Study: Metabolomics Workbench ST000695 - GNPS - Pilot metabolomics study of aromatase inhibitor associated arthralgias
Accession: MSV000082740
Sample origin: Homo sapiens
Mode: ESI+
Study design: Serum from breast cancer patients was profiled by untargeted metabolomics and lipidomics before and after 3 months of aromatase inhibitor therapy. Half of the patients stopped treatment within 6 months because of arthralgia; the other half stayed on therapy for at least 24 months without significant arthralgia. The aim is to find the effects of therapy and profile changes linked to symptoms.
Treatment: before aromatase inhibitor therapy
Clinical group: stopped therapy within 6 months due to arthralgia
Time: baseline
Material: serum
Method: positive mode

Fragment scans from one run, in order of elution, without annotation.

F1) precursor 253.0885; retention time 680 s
S (>50%): 116.968, 195.036
M (15-50%): 59.063
W (<15%): 134.979, 253.090

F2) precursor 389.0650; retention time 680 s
S (>50%): 195.036
M (15-50%): 116.968, 371.055
W (<15%): 389.063

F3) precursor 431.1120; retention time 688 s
S (>50%): 195.036, 237.083
W (<15%): 116.968, 431.112

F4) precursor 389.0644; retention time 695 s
S (>50%): 195.036
M (15-50%): 116.968, 371.055
W (<15%): 389.066

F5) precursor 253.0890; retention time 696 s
S (>50%): 116.968, 195.037
M (15-50%): 59.063
W (<15%): 134.978, 253.090

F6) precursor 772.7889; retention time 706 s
S (>50%): 755.762, 772.789
M (15-50%): 475.523
W (<15%): 184.074, 279.234, 492.548, 571.619, 643.638

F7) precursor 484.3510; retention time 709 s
S (>50%): 484.347
M (15-50%): 101.060, 467.318
W (<15%): 116.970, 159.101, 195.035, 217.017, 217.146, 422.186, 422.196, 424.179, 467.360

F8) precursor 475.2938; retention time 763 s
S (>50%): 440.324, 475.299
M (15-50%): 251.043, 307.108, 363.169, 419.238
W (<15%): 195.037, 238.996, 239.089, 259.065, 332.964, 354.246, 393.299, 414.966

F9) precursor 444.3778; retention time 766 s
S (>50%): 427.303, 444.381
M (15-50%): 59.063, 250.177, 315.179, 427.377
W (<15%): 185.114, 195.036, 217.016, 233.188, 384.205, 384.219, 409.279, 409.356

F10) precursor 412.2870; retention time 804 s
S (>50%): 217.018, 218.021
M (15-50%): 395.265
W (<15%): 232.982, 250.994, 293.005, 310.975, 311.013, 352.045, 371.163

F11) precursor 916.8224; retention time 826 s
S (>50%): 916.815
W (<15%): 59.062, 821.455, 821.476, 834.606, 851.506

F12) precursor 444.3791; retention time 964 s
S (>50%): 59.063, 427.305, 444.376
M (15-50%): 250.177, 315.187, 427.373
W (<15%): 185.115, 195.035, 217.018, 315.175, 347.323, 409.295

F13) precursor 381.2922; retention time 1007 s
S (>50%): 238.999, 321.002
W (<15%): 195.036, 303.972, 320.953, 328.235, 364.260

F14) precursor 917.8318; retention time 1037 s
S (>50%): 917.823
W (<15%): 59.064, 832.577

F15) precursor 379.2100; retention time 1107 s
S (>50%): 214.955, 326.234, 362.254
M (15-50%): 149.023, 172.942, 251.200, 256.966, 308.223, 344.240
W (<15%): 98.978, 154.932, 232.969, 258.944, 258.965

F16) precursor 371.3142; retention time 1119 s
S (>50%): 59.062, 195.037
M (15-50%): 116.969, 232.983, 268.263, 311.000, 329.011, 354.374
W (<15%): 129.056, 293.009, 353.044
